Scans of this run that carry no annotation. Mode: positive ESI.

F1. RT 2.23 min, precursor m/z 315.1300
270.1414=0.17
269.1647=0.70
269.1469=0.80
211.1102=1.00
196.1130=0.19
190.1202=0.31
184.1083=0.22
184.0962=0.23
178.0763=0.22
177.0701=0.17
158.0914=0.18
145.0624=0.36
139.0800=0.29
130.0940=0.17
123.0580=0.21
112.1134=0.52
88.0420=0.17
86.0306=0.30

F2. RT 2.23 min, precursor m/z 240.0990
223.1079=0.55
194.1301=0.32
181.1445=0.15
177.1040=0.15
176.1080=0.66
169.0771=0.22
151.1239=1.00
145.0964=0.15
140.0851=0.14
138.0922=0.19
134.0950=0.16
125.1062=0.75
123.0918=0.17
122.0955=0.17
121.0912=0.22
121.0703=0.15
108.0766=0.15
68.0519=0.15

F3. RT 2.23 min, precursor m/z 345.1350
327.1633=0.22
315.1794=0.13
210.1546=0.13
194.1170=0.79
165.0551=0.22
160.0724=0.13
145.0597=0.13
144.0701=0.14
136.0789=0.37
132.0689=0.15
123.1190=0.13
123.0819=1.00
120.0798=0.26
118.0707=0.36
118.0629=0.29
112.1142=0.14
112.0760=0.14
91.0568=0.35

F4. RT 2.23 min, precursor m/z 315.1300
269.1620=0.43
269.1459=1.00
215.0972=0.22
211.1067=0.78
184.0998=0.19
182.0981=0.18
154.1013=0.22
151.0838=0.23
145.0705=0.20
133.0628=0.35
124.0873=0.23
123.0776=0.27
116.0826=0.25
114.0603=0.25
112.1165=0.26
111.0604=0.21
98.0624=0.31
88.0460=0.23

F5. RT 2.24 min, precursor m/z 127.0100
110.0293=0.18
109.0322=1.00
102.0469=0.52
102.0340=0.32
97.0290=0.19
95.0733=0.19
86.9689=0.64
83.0839=0.22
81.0331=0.22
79.0553=0.19
78.0516=0.22
77.0382=0.17
71.0074=0.21
68.0562=0.19
67.0467=0.24
67.0149=0.17
55.0559=0.21
53.0381=0.22

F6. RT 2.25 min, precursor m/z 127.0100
111.0232=0.13
110.0345=0.13
109.0297=1.00
102.0519=0.38
102.0458=0.13
99.0408=0.13
99.0120=0.11
85.0541=0.14
83.0938=0.30
82.0713=0.18
82.0391=0.20
81.0455=0.25
81.0387=0.16
81.0344=0.16
79.0571=0.21
58.0319=0.13
50.0549=0.16
50.0136=0.16

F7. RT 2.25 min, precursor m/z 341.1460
306.1640=0.13
240.1378=0.13
238.1312=0.15
237.1372=0.20
227.1273=0.14
224.1023=0.25
207.0753=0.22
194.1306=0.14
194.1197=0.42
181.1393=0.14
177.1051=0.14
176.1093=1.00
167.0766=0.18
138.0914=0.17
123.0727=0.20
116.0708=0.20
116.0512=0.13
114.0531=0.14

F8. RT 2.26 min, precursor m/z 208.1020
190.1262=0.26
163.1203=0.15
149.1100=0.28
148.1113=0.20
146.0967=0.27
136.1131=0.24
136.1064=0.16
135.1069=0.20
134.0961=0.22
133.0774=0.16
123.0995=0.20
122.1078=0.21
122.0962=1.00
121.0929=0.36
120.0824=0.17
109.0396=0.14
95.0645=0.14
84.9638=0.25

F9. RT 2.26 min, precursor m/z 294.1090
277.1223=0.28
250.1547=0.26
248.1268=1.00
238.1442=0.31
205.1096=0.73
190.0866=0.27
180.1065=0.39
177.0993=0.28
163.1248=0.42
162.0916=0.53
160.1151=0.51
145.0653=0.30
136.1156=0.29
136.0758=0.96
135.0922=0.39
125.1102=0.60
122.0953=0.33
121.0878=0.40

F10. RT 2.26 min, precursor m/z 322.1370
304.1674=0.31
304.1520=0.26
263.1388=0.27
260.1527=0.29
248.8781=0.50
234.1535=0.40
218.0828=0.41
209.1330=0.27
207.1049=0.47
202.1263=0.27
195.1217=0.30
194.1158=1.00
191.1153=0.26
167.0853=0.63
166.1336=0.28
161.1192=0.44
146.0966=0.33
101.0595=0.36

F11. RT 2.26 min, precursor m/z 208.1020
164.0806=0.19
163.1261=0.36
150.0841=0.16
149.1163=0.28
148.1127=0.46
136.1075=0.17
135.0999=0.26
134.0930=0.20
123.0911=0.19
122.1053=0.32
122.0953=1.00
121.0886=0.30
120.0774=0.23
108.0830=0.16
106.0657=0.18
105.0754=0.15
95.0663=0.18
95.0604=0.16

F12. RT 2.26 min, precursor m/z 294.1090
277.1200=0.29
248.1339=0.21
205.1094=0.74
178.0890=0.20
175.1228=0.27
162.0903=0.33
159.0772=0.25
150.0942=0.24
138.0593=0.22
137.0794=0.19
136.1133=0.38
136.0775=1.00
134.0958=0.60
134.0724=0.43
125.1073=0.31
122.0975=0.35
109.0765=0.21
100.1154=0.22

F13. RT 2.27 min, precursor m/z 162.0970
148.1015=0.04
147.1090=0.05
147.0998=0.29
147.0867=0.04
147.0685=0.04
146.0979=1.00
134.0978=0.11
132.0864=0.13
132.0773=0.15
131.0758=0.27
121.0886=0.40
120.0821=0.16
119.0776=0.05
117.0574=0.06
104.0575=0.05
91.0517=0.05
80.0533=0.04
77.0382=0.04

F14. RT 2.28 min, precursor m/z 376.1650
360.1591=0.05
359.2396=0.03
305.1476=0.03
261.1175=0.04
245.1573=0.11
244.1564=1.00
226.1441=0.12
203.0787=0.03
177.1000=0.05
163.0441=0.03
160.0764=0.04
112.1166=0.03
111.0812=0.04
73.0357=0.04

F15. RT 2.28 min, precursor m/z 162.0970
147.1038=0.15
147.0972=0.09
147.0875=0.05
146.0969=1.00
134.0997=0.06
134.0938=0.06
133.0747=0.05
132.0907=0.09
132.0796=0.12
131.0795=0.06
131.0704=0.04
121.0931=0.21
121.0844=0.09
120.0804=0.12
118.0645=0.06
106.0649=0.05
95.0593=0.08
91.0538=0.06

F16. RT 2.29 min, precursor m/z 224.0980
206.1183=0.03
189.1136=0.03
188.1078=0.28
164.1078=0.05
162.1277=0.04
161.1179=0.09
160.1122=1.00
146.0947=0.06
145.0887=0.60
144.0824=0.04
121.0890=0.04

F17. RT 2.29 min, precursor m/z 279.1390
279.1368=0.05
222.1128=0.12
219.1517=0.10
202.0528=0.10
201.0469=1.00
176.1094=0.04
175.0961=0.03
173.0474=0.04
164.0703=0.04
150.0935=0.07
148.0781=0.03
147.0396=0.04
145.0172=0.03
122.0971=0.63
120.0844=0.04
114.0889=0.05
98.0611=0.47
70.0644=0.04

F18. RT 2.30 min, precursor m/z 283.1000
227.1092=0.08
226.1092=0.71
224.0991=0.08
208.0985=0.27
165.1162=0.05
164.1037=0.06
163.0988=0.05
150.0915=0.05
138.0921=0.05
137.0835=0.04
124.0762=1.00
123.0696=0.23
123.0624=0.07
122.0619=0.05
118.0600=0.06
118.0477=0.11
72.0484=0.08
72.0441=0.09

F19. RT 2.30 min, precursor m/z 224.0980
206.1188=0.04
189.1128=0.03
188.1081=0.25
164.1069=0.04
162.1298=0.06
161.1170=0.10
160.1120=1.00
146.0934=0.06
145.0892=0.63
144.0830=0.03
121.0895=0.04

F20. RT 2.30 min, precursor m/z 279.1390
261.1281=0.05
222.1124=0.09
202.0515=0.08
201.0477=1.00
164.0786=0.03
164.0702=0.05
158.0792=0.05
130.0865=0.08
123.0905=0.03
122.0968=0.46
121.0879=0.04
120.0807=0.04
116.0754=0.04
114.0926=0.04
98.0600=0.33
72.0807=0.04

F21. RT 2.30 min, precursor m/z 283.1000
227.1123=0.08
226.1084=1.00
224.1044=0.03
223.1053=0.04
208.0988=0.27
194.0927=0.04
181.0734=0.04
178.0778=0.04
164.1055=0.04
162.0968=0.04
125.0841=0.04
124.0756=0.83
123.0705=0.25
122.0602=0.04
118.0578=0.08
118.0505=0.19
109.0665=0.10
72.0466=0.18

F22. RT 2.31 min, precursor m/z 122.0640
120.0787=0.19
107.0732=0.43
107.0487=0.18
106.0727=0.23
106.0653=1.00
105.0738=0.13
103.0609=0.17
95.0515=0.12
95.0439=0.07
94.0720=0.11
94.0605=0.13
92.0520=0.10
81.0749=0.08
81.0572=0.10
80.0507=0.10
79.0537=0.70
77.0395=0.88
67.0594=0.12

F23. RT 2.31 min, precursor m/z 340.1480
322.1663=0.50
282.1371=0.63
265.1287=0.43
236.0805=0.35
212.1281=0.62
208.1177=0.42
200.1109=0.36
180.1114=0.60
176.1122=0.88
176.1002=0.50
171.0576=0.36
162.0980=0.43
162.0529=0.49
148.0771=0.42
139.0663=0.35
112.1112=0.47
110.0748=1.00
93.0688=0.38

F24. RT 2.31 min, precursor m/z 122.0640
120.0807=0.35
108.0815=0.12
108.0617=0.08
107.0727=0.53
107.0585=0.08
107.0454=0.08
106.0690=0.90
106.0603=0.12
95.0539=0.14
94.0704=0.11
94.0614=0.12
91.0525=0.09
81.0765=0.12
81.0607=0.09
80.0511=0.13
79.0574=0.37
78.0454=0.15
77.0392=1.00

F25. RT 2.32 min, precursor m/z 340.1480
322.1756=0.46
295.1586=0.33
294.1710=0.48
281.1542=0.27
280.1661=0.24
261.1311=0.50
252.1295=0.23
236.1286=0.29
212.1298=1.00
180.1027=0.22
176.1177=0.25
176.1051=0.37
164.1081=0.22
150.0990=0.28
149.1102=0.39
148.1133=0.27
147.1031=0.30
112.1100=0.35

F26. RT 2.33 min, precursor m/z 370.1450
324.1906=0.07
270.1280=0.12
269.1247=1.00
266.1514=0.07
252.1388=0.11
252.1223=0.21
251.1105=0.11
236.1042=0.17
223.1273=0.35
223.1138=0.29
211.1131=0.10
207.1288=0.07
206.1195=0.30
205.1220=0.08
205.1073=0.28
179.0390=0.07
165.1005=0.09
152.0709=0.08

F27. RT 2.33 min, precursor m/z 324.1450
307.1212=0.56
306.1344=0.42
268.1224=0.67
234.1543=0.52
209.1273=0.89
206.1242=0.37
196.1394=1.00
196.1294=0.96
166.0870=0.61
164.1043=0.53
149.0788=0.81
148.0810=0.74
144.0674=0.44
120.0829=0.40
118.0545=0.45
110.1048=0.38
110.0623=0.60
101.0619=0.41

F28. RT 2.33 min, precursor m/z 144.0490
142.0753=0.07
142.0657=0.30
130.0645=0.08
128.0600=0.34
128.0488=0.60
127.0539=0.82
126.0474=0.08
117.0695=0.28
117.0598=0.19
116.0573=0.31
115.0546=1.00
103.0581=0.14
103.0504=0.18
102.0484=0.06
91.0596=0.11
91.0535=0.25
78.0440=0.06
77.0395=0.26

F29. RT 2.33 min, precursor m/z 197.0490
179.1178=0.27
147.0680=0.21
138.0901=0.21
137.1117=0.18
136.1034=0.12
134.1024=0.11
134.0769=0.27
133.0884=0.19
123.0948=1.00
123.0836=0.32
122.0674=0.13
115.0545=0.12
110.0965=0.15
109.0724=0.57
109.0644=0.12
105.0716=0.24
91.0582=0.27
77.0373=0.18

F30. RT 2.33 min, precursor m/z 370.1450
270.1269=0.30
269.1269=1.00
253.1328=0.19
252.1292=0.20
252.1190=0.17
251.1160=0.23
224.1213=0.15
223.1160=0.37
211.1039=0.16
206.1150=0.30
205.1111=0.80
190.1058=0.23
190.0934=0.16
165.1030=0.18
151.0873=0.18
151.0648=0.15
112.1128=0.30
109.0642=0.26

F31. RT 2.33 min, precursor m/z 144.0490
142.0652=0.23
130.0791=0.10
130.0644=0.08
129.0664=0.18
128.0533=0.28
128.0460=0.17
127.0592=0.28
127.0494=0.17
117.0723=0.23
117.0606=0.30
116.0535=0.11
115.0662=0.14
115.0546=1.00
103.0527=0.26
101.0361=0.10
91.0567=0.31
91.0492=0.09
77.0400=0.14

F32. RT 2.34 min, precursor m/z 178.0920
160.1118=0.04
148.1127=0.15
145.0897=0.09
135.1050=0.46
134.0964=0.46
133.0889=0.09
122.0940=0.04
121.0891=1.00
120.0819=0.28
106.0668=0.04

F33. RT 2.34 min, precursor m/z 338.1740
201.1440=0.04
187.1297=0.04
187.1164=0.03
165.1133=0.07
164.1071=1.00
161.1160=0.04
160.1122=0.42
159.1079=0.08
145.0881=0.12
122.0995=0.03
121.0883=0.08

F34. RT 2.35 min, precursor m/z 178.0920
160.1108=0.05
148.1133=0.14
145.0898=0.11
144.0835=0.03
135.1045=0.35
134.0967=0.58
133.0900=0.13
122.0927=0.09
121.0886=1.00
120.0873=0.08
120.0799=0.20
107.0748=0.09
106.0649=0.04

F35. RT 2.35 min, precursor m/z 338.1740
338.1749=0.04
201.1411=0.06
165.1153=0.03
165.1055=0.03
164.1076=1.00
161.1148=0.03
160.1136=0.37
159.1055=0.09
145.0922=0.14
121.0911=0.09
114.0542=0.03

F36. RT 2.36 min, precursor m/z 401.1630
221.0929=0.04
195.1079=0.07
189.0890=0.15
177.0941=0.10
165.0571=0.06
160.0820=0.05
159.0784=0.08
147.0837=0.06
146.0619=0.09
145.0620=0.04
144.0654=0.06
135.0822=0.06
128.0707=0.05
126.0600=0.10
120.0814=1.00
118.0669=0.07
114.0561=0.04
103.0542=0.15

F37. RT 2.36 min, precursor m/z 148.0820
146.0973=0.59
144.0905=0.16
133.0872=0.85
132.0816=1.00
121.0855=0.31
120.0854=0.45
120.0784=0.45
118.0626=0.16
117.0587=0.13
107.0757=0.51
107.0625=0.14
106.0648=0.79
103.0512=0.14
93.0686=0.20
91.0527=0.19
79.0542=0.45
77.0442=0.49
77.0379=0.30

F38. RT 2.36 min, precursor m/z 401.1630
201.0872=0.04
189.0894=0.10
182.0814=0.03
159.0776=0.06
147.0778=0.06
146.0606=0.12
135.0804=0.03
126.0549=0.07
120.0806=1.00
118.0644=0.08
103.0549=0.11

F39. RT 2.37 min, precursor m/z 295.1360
278.1715=0.32
278.1460=0.33
251.1920=0.23
250.1464=0.38
235.1174=0.40
169.1094=0.25
167.0858=0.30
151.1250=0.37
150.0961=0.25
138.0920=1.00
135.1027=0.22
125.0703=0.21
124.0718=0.22
122.0994=0.31
120.0824=0.24
116.0702=0.30
107.0911=0.25
98.0602=0.81

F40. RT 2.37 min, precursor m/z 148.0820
146.0956=0.54
133.0952=0.39
133.0869=0.54
132.0838=0.78
131.0681=0.20
121.0884=0.40
120.0900=0.23
120.0816=1.00
117.0596=0.20
107.0765=0.37
106.0657=0.55
103.0559=0.18
93.0632=0.25
91.0578=0.30
91.0517=0.46
79.0585=0.44
77.0429=0.36
77.0373=0.42

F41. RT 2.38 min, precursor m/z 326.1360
309.1436=0.45
308.1695=0.81
308.1499=0.54
280.1559=1.00
269.1303=0.36
266.1565=0.34
226.1186=0.37
179.1283=0.46
160.0698=0.36
150.0903=0.53
139.0945=0.40
136.0772=0.35
132.0677=0.36
126.1286=0.51
123.0783=0.41
114.0587=0.59
112.1145=0.34
107.0864=0.39

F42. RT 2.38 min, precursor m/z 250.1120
232.1380=0.45
204.1434=0.52
204.1353=0.70
186.1294=0.71
169.0231=0.39
168.0288=0.73
162.1272=0.88
159.1020=0.34
150.0898=0.37
148.1158=0.51
136.0837=0.30
135.1035=0.42
134.0993=0.43
124.0397=0.76
122.1015=1.00
122.0959=0.31
121.0877=0.39
112.0801=0.33

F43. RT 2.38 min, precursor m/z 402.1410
293.1277=0.07
284.1607=0.06
259.1058=0.05
236.1144=0.05
204.1600=0.08
177.1017=0.08
177.0925=0.06
146.1127=0.05
146.0663=0.05
146.0557=0.08
144.0692=0.05
130.0878=0.06
123.0818=0.06
121.0856=0.06
120.0813=1.00
114.0628=0.07
114.0534=0.05
103.0526=0.15

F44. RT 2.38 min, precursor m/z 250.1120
232.1355=0.27
214.1331=0.24
204.1373=0.36
186.1280=0.40
169.0221=0.24
168.0293=1.00
162.1279=0.64
160.0722=0.34
150.0919=0.26
150.0200=0.33
148.1090=0.29
148.0761=0.33
147.0998=0.23
146.0938=0.29
124.0387=0.73
122.1032=0.30
122.0930=0.33
121.0876=0.33

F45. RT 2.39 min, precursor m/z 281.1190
236.1468=0.34
235.1458=0.91
224.1270=0.36
224.0835=0.25
193.0991=0.29
180.1069=0.36
176.0680=0.37
169.0778=0.28
164.0687=0.31
150.0911=0.45
148.1155=0.26
136.0618=0.54
134.0597=1.00
124.0764=0.29
122.0967=0.35
121.0789=0.26
120.0814=0.44
107.0499=0.26

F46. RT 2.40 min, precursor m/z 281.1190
264.1509=0.19
235.1493=1.00
225.1261=0.18
223.1174=0.20
218.1181=0.24
164.0715=0.24
150.0906=0.19
149.0278=0.25
136.0554=0.17
134.0607=0.42
133.0694=0.17
131.0893=0.18
124.0734=0.33
120.0784=0.22
112.1141=0.16
107.0517=0.17
100.1130=0.17
70.0675=0.17

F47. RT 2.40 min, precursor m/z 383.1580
326.1781=0.33
283.1475=0.21
279.1491=0.28
252.0759=1.00
234.0645=0.27
221.1027=0.20
209.0971=0.21
187.1537=0.26
173.0893=0.22
160.0773=0.34
155.0489=0.26
153.1004=0.20
151.1153=0.24
149.0988=0.43
145.0647=0.29
136.0804=0.23
123.0818=0.20
122.0969=0.21

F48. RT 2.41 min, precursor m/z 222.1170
176.1083=0.25
164.1041=0.45
163.1308=0.17
162.1291=1.00
160.1205=0.22
160.1107=0.29
148.1178=0.24
148.0800=0.20
135.1024=0.16
135.0538=0.20
131.0757=0.22
122.0958=0.24
121.0881=0.30
120.0826=0.36
118.0705=0.20
91.0612=0.23
91.0537=0.71
84.0490=0.20

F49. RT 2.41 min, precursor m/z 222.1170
176.1046=0.21
165.0841=0.16
164.1071=0.35
162.1308=0.56
162.1217=0.20
160.1168=0.20
147.1060=0.19
135.1042=0.13
134.1037=0.18
134.0943=0.15
124.0506=0.13
123.0916=0.14
122.0973=0.18
121.0895=0.22
121.0808=0.17
120.0873=0.15
107.0888=0.18
91.0553=1.00

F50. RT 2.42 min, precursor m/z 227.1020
195.0899=0.19
184.1200=0.15
181.1410=0.15
181.1313=0.14
181.1114=0.20
163.1223=0.40
163.0923=0.18
123.0919=1.00
120.0787=0.16
109.0798=0.25
109.0747=0.40
108.0831=0.38
107.0863=0.16
99.0622=0.19
96.0694=0.20
95.0846=0.24
95.0590=0.28
82.0686=0.15

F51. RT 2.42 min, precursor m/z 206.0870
188.1067=0.23
162.1277=0.08
161.1191=0.10
161.1084=0.14
160.1142=0.62
158.0933=0.07
146.0974=0.33
146.0891=0.14
145.0885=0.94
135.1045=0.10
134.0970=0.27
132.0806=0.09
125.0467=0.09
124.0494=0.15
124.0403=1.00
122.0971=0.76
121.0903=0.16
91.0560=0.08

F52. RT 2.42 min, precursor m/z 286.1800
240.0823=0.18
234.1098=0.09
228.1474=0.09
227.1019=0.12
224.0437=0.11
182.0969=0.09
158.0829=0.29
156.0864=0.14
133.0845=0.10
130.1021=0.10
130.0908=0.12
123.0768=0.14
113.1213=0.08
112.1127=1.00
109.0698=0.14
83.0880=0.13
81.0695=0.08
70.0672=0.09

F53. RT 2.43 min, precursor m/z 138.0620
123.0690=1.00
122.0590=0.16
121.0886=0.10
121.0761=0.09
110.0995=0.10
110.0939=0.21
109.0825=0.11
108.0797=0.31
108.0728=0.13
95.0710=0.25
94.0671=0.92
94.0621=0.32
93.0560=0.10
93.0477=0.12
93.0328=0.09
91.0467=0.09
80.0496=0.09
77.0398=0.31

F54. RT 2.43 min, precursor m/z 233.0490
216.1424=0.41
190.1167=0.16
188.1454=0.23
188.0669=0.19
187.1327=0.17
174.1277=0.24
172.1165=0.16
172.1084=0.20
163.1217=0.17
162.1232=0.46
160.1111=1.00
159.0993=0.27
148.1148=0.30
146.0994=0.23
146.0925=0.24
134.0954=0.36
121.0880=0.45
103.0562=0.20

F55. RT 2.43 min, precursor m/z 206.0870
189.1043=0.08
188.1086=0.25
162.0984=0.10
161.1230=0.08
161.1070=0.07
160.1134=0.40
148.1173=0.11
146.0943=0.45
145.0889=1.00
144.0829=0.17
134.0997=0.09
130.0640=0.12
124.0411=0.74
122.1050=0.11
122.0963=0.65
121.0896=0.10
120.0778=0.09
108.0801=0.08

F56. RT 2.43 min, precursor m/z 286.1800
251.1430=0.11
240.0804=0.11
240.0704=0.13
222.0710=0.10
186.1411=0.10
169.0883=0.10
158.0737=0.10
138.0942=0.14
137.0639=0.11
132.0768=0.09
123.0841=0.13
112.1130=1.00
109.0675=0.12
98.0640=0.10
88.0417=0.12
84.0848=0.09
84.0451=0.16
83.0871=0.10

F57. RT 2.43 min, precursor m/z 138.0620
123.0668=0.62
122.0584=0.11
121.0907=0.11
121.0765=0.12
120.0824=0.12
110.0975=0.15
109.0831=0.25
109.0744=0.14
108.0806=0.19
108.0706=0.13
96.0803=0.12
96.0697=0.15
95.0750=0.70
94.0663=1.00
93.0471=0.08
91.0545=0.22
80.0509=0.20
77.0432=0.21

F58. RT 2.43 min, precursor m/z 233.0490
216.1444=0.19
216.1293=0.18
188.0974=0.19
176.1067=0.15
173.1171=0.19
172.1182=0.23
172.1077=0.28
163.1273=0.22
162.1237=0.64
161.1109=0.16
160.1133=1.00
159.1032=0.28
158.0996=0.47
148.1125=0.17
146.0940=0.47
145.0911=0.20
121.0885=0.52
118.0661=0.18

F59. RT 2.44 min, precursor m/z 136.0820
134.0977=0.03
122.0927=0.04
121.0889=1.00
120.0803=0.21
108.0798=0.14
106.0662=0.11
94.0640=0.06

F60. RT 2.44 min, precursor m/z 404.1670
257.0933=0.09
231.1834=0.10
229.0997=0.29
217.1004=0.19
171.0785=0.14
168.0668=0.07
160.0784=0.06
159.0760=1.00
156.0796=0.13
154.0772=0.08
147.0755=0.08
144.0808=0.57
134.0974=0.10
129.0384=0.31
115.0877=0.06
114.0581=0.10
113.0710=0.08
70.0668=0.07

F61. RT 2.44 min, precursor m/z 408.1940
391.1964=0.06
390.2055=0.06
372.2043=0.06
307.1821=0.08
262.1683=0.18
245.1624=0.06
245.1520=0.08
244.1664=0.20
244.1545=1.00
244.1290=0.05
236.1801=0.07
232.1328=0.05
226.1436=0.31
180.1121=0.06
166.0762=0.09
166.0683=0.06
147.0983=0.06
136.0824=0.06

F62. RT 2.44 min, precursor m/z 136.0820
122.0920=0.05
121.0896=1.00
120.0822=0.29
108.0877=0.05
108.0801=0.09
106.0653=0.06
94.0698=0.05
93.0581=0.03
91.0557=0.04
79.0541=0.04

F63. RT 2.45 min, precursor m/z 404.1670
230.0997=0.12
229.0960=0.14
217.1009=0.17
177.0998=0.16
171.0771=0.23
160.0825=0.09
159.0793=1.00
156.0898=0.11
156.0786=0.18
144.0813=0.46
144.0696=0.10
131.0896=0.09
129.0430=0.14
129.0364=0.31
115.0852=0.15
113.0753=0.12
113.0683=0.09
70.0692=0.11

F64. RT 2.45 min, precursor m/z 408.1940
408.1885=0.12
390.1606=0.09
369.1387=0.09
364.2058=0.09
277.1239=0.08
262.1665=0.19
244.1685=0.27
244.1528=1.00
226.1321=0.08
169.0571=0.10
166.0723=0.13
158.0828=0.09
145.0914=0.08
130.0484=0.14
121.0817=0.08
106.0698=0.09
97.0355=0.09
72.0849=0.12

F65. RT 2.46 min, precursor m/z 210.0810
192.1396=0.35
165.1082=0.15
164.1145=0.34
164.1071=1.00
151.0908=0.15
150.0939=0.26
148.0747=0.23
137.1047=0.15
137.0813=0.21
136.0803=0.19
135.1037=0.56
134.1005=0.27
128.0723=0.15
108.0817=0.21
97.0771=0.18
95.0667=0.18
95.0597=0.18
82.0688=0.34

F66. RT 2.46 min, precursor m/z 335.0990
291.1735=0.19
290.1165=0.22
271.1884=0.19
258.1118=0.20
254.1921=0.25
233.1000=0.22
232.1053=0.19
220.1361=0.48
190.1205=0.19
178.0880=0.20
177.0979=0.25
160.0763=0.24
159.0901=0.19
141.0660=0.32
130.0708=0.19
130.0495=0.18
85.0664=1.00
84.0448=0.27

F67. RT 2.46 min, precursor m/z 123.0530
108.0568=0.19
107.0784=0.39
107.0731=1.00
107.0565=0.26
107.0489=0.20
106.9044=0.11
106.0651=0.31
95.0649=0.12
94.0680=0.18
81.0796=0.14
81.0667=0.15
80.0553=0.41
80.0480=0.75
79.0548=0.20
78.0378=0.37
78.0321=0.21
77.0410=0.12
77.0351=0.25

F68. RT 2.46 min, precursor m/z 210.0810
192.1365=0.22
192.1069=0.18
174.1296=0.22
166.0927=0.11
166.0829=0.10
165.1111=0.13
164.1079=1.00
159.1028=0.11
150.0936=0.11
148.0746=0.32
145.0878=0.11
137.0812=0.17
136.0757=0.13
135.1053=0.51
134.0976=0.17
128.0764=0.12
128.0662=0.10
95.0617=0.18

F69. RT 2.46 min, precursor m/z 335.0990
318.1602=0.73
318.1282=0.92
300.2114=0.67
278.1296=0.50
246.1546=0.48
232.1018=0.51
220.1323=0.69
206.1182=0.48
204.1430=0.49
179.1209=0.78
147.0798=0.56
136.0756=0.47
130.0452=0.51
123.0841=0.52
122.1031=0.51
120.0916=0.54
85.0646=1.00
84.0432=0.86

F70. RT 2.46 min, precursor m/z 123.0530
107.0773=0.39
107.0684=0.42
107.0508=0.32
106.0684=0.85
95.0812=0.11
95.0638=0.12
94.0689=0.30
94.0632=0.17
93.0523=0.26
92.0489=0.14
83.0601=0.12
81.0575=0.56
80.0521=1.00
79.0571=0.14
79.0517=0.24
78.0345=0.36
77.0390=0.42
67.0566=0.18

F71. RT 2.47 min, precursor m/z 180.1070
163.1290=0.07
162.1277=0.84
147.1040=0.35
146.0962=1.00
134.0964=0.05
132.0819=0.07
131.0755=0.05
122.0937=0.03
121.0889=0.45
120.0819=0.18

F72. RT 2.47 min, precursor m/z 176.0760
149.1161=0.11
148.1125=1.00
146.0994=0.07
134.1036=0.07
134.0952=0.11
133.0920=0.11
133.0822=0.04
132.0810=0.05
131.0804=0.06
130.0642=0.04
120.0829=0.37
118.0652=0.06
117.0578=0.07
106.0669=0.07
106.0596=0.04
91.0572=0.07
89.0380=0.08
77.0394=0.10

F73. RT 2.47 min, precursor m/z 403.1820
290.1888=0.15
257.0934=0.28
242.1521=0.15
215.1154=0.19
201.1277=0.17
177.0979=0.57
172.0802=0.14
160.0742=0.21
154.0713=0.14
147.0936=0.14
145.0648=0.26
130.0482=0.14
129.0417=1.00
129.0323=0.37
127.0605=0.13
118.0506=0.18
116.0772=0.13
114.0577=0.17

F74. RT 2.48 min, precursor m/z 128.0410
126.0472=0.18
120.0760=0.07
114.0304=0.07
112.0979=0.09
104.0462=0.08
103.0468=0.08
102.0489=1.00
102.0395=0.14
83.0733=0.13
82.0631=0.09
78.0425=0.08
78.0293=0.08
77.0351=0.07
68.0477=0.07
66.0486=0.08
58.0306=0.10

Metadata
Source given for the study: cover crops
Preparation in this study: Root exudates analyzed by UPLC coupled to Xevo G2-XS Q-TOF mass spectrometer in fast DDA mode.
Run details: material: root exudate
Project: CoverCrop RootExudates LCMS/MS DDA
Tags: cover crops
